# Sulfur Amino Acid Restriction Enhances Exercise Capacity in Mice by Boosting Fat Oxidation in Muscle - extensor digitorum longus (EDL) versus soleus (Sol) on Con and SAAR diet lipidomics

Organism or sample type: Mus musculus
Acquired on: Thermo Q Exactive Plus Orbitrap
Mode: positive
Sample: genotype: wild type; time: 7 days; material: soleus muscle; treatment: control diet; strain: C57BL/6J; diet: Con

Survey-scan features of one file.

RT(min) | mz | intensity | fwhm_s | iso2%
15.71 | 495.265 | 1.3e8 | 11 | 5
15.71 | 439.202 | 1.1e8 | 11 | 4
15.71 | 327.077 | 1.0e8 | 13 | 2
15.71 | 383.139 | 9.0e7 | 13 | 2
15.71 | 551.328 | 5.4e7 | 10 | 8
15.71 | 607.390 | 4.2e7 | 11 | 9
15.71 | 723.510 | 2.4e7 | 15 | 12
15.71 | 778.588 | 1.1e7 | 13 | -
15.71 | 251.046 | 1.1e7 | 11 | -
15.71 | 685.433 | 9.5e6 | 18 | 10
15.71 | 723.599 | 9.2e6 | 11 | 16
15.71 | 848.666 | 4.1e6 | 18 | 30
15.71 | 663.999 | 3.4e6 | 11 | 12
15.73 | 787.667 | 1.4e8 | 10 | 14
15.73 | 736.542 | 6.6e7 | 19 | 14
15.73 | 780.567 | 4.4e7 | 17 | 14
15.73 | 762.557 | 2.0e7 | 24 | -
15.73 | 759.521 | 1.6e7 | 24 | -
15.73 | 752.538 | 7.1e6 | 18 | -
15.73 | 773.536 | 5.8e6 | 24 | -
15.73 | 722.526 | 4.0e6 | 18 | 9
15.73 | 704.557 | 3.3e6 | 11 | -
15.76 | 709.513 | 7.6e6 | 21 | -
15.78 | 746.509 | 5.5e6 | 21 | -
15.80 | 813.683 | 2.6e8 | 11 | 15
15.80 | 721.505 | 1.5e7 | 18 | -
15.83 | 800.660 | 7.1e6 | 11 | 16
15.85 | 790.630 | 5.3e6 | 10 | 12
15.87 | 835.664 | 5.8e6 | 13 | -
15.90 | 730.573 | 2.0e7 | 10 | 10
15.90 | 658.541 | 1.7e7 | 10 | 8
15.90 | 697.364 | 1.3e7 | 15 | 5
15.92 | 565.566 | 7.0e6 | 11 | 8
15.94 | 610.540 | 5.6e7 | 10 | 9
15.94 | 615.495 | 4.1e6 | 10 | 9
15.94 | 634.540 | 4.1e6 | 10 | -
15.94 | 575.503 | 3.8e6 | 10 | 9
15.94 | 313.273 | 3.5e6 | 10 | -
15.97 | 816.646 | 1.8e7 | 13 | 14
15.97 | 780.588 | 8.0e6 | 10 | -
15.97 | 758.220 | 3.3e6 | 10 | 44
16.01 | 684.555 | 1.3e7 | 10 | 10
16.01 | 789.684 | 5.6e6 | 10 | 14
16.04 | 784.665 | 3.9e6 | 10 | 13
16.06 | 660.556 | 7.2e6 | 10 | 10
16.06 | 816.702 | 4.5e6 | 10 | 6
16.08 | 636.556 | 6.1e7 | 11 | 10
16.08 | 804.589 | 1.1e7 | 10 | -
16.08 | 641.511 | 4.1e6 | 11 | 10
16.11 | 810.680 | 6.6e6 | 11 | 14
16.13 | 801.684 | 7.9e7 | 11 | 14
16.13 | 823.665 | 3.5e6 | 13 | 13
16.18 | 814.674 | 3.4e6 | 8 | 13
16.18 | 827.699 | 3.3e6 | 11 | 12
16.22 | 686.571 | 3.4e6 | 11 | 10
16.25 | 686.654 | 7.0e6 | 13 | 11
16.25 | 669.628 | 6.0e6 | 13 | 11
16.25 | 756.733 | 5.5e6 | 13 | 13
16.27 | 586.540 | 2.3e7 | 10 | 7
16.27 | 655.483 | 3.3e6 | 10 | 11
16.29 | 967.879 | 5.7e6 | 13 | 22
16.32 | 551.503 | 7.8e6 | 11 | 8
16.39 | 313.273 | 6.4e6 | 17 | -
16.39 | 617.510 | 5.8e6 | 8 | 9
16.41 | 612.556 | 7.4e7 | 8 | 9
16.41 | 577.519 | 6.9e6 | 13 | 8
16.43 | 626.534 | 1.0e7 | 11 | 9
16.43 | 837.680 | 6.8e6 | 11 | 14
16.46 | 815.699 | 1.3e8 | 11 | 15
16.50 | 828.690 | 2.2e7 | 10 | 15
16.53 | 391.283 | 5.1e6 | 219 | -
16.53 | 810.681 | 4.0e6 | 10 | 14
16.55 | 646.612 | 5.9e6 | 11 | 8
16.55 | 339.289 | 5.2e6 | 18 | -
16.57 | 638.571 | 5.0e7 | 13 | 10
16.57 | 725.396 | 4.1e7 | 11 | 5
16.57 | 850.672 | 3.8e6 | 11 | 16
16.57 | 643.526 | 3.2e6 | 11 | 7
16.60 | 686.571 | 1.7e7 | 8 | 8
16.60 | 593.597 | 6.7e6 | 10 | 8
16.60 | 603.534 | 3.9e6 | 11 | 10
16.64 | 662.571 | 3.7e7 | 10 | 11
16.64 | 652.551 | 2.8e7 | 11 | 10
16.69 | 508.545 | 3.3e6 | 10 | -
16.71 | 812.697 | 1.6e7 | 10 | 14
16.71 | 844.678 | 5.7e6 | 13 | 16
16.71 | 834.678 | 4.6e6 | 10 | 14
16.73 | 967.879 | 1.1e7 | 13 | 21
16.76 | 688.587 | 3.5e6 | 10 | 9
16.80 | 829.715 | 6.5e6 | 11 | -
16.83 | 678.566 | 2.8e7 | 11 | 11
16.83 | 685.209 | 4.5e6 | 11 | 60
16.85 | 479.280 | 4.3e6 | 14 | -
16.87 | 664.587 | 6.0e6 | 15 | 10
16.92 | 622.613 | 1.3e7 | 10 | 10
16.92 | 604.602 | 4.9e6 | 10 | 9
16.97 | 614.571 | 8.5e6 | 11 | 8
16.99 | 648.629 | 2.7e7 | 10 | 11
16.99 | 628.551 | 1.2e7 | 10 | 9
16.99 | 630.617 | 8.4e6 | 10 | 10
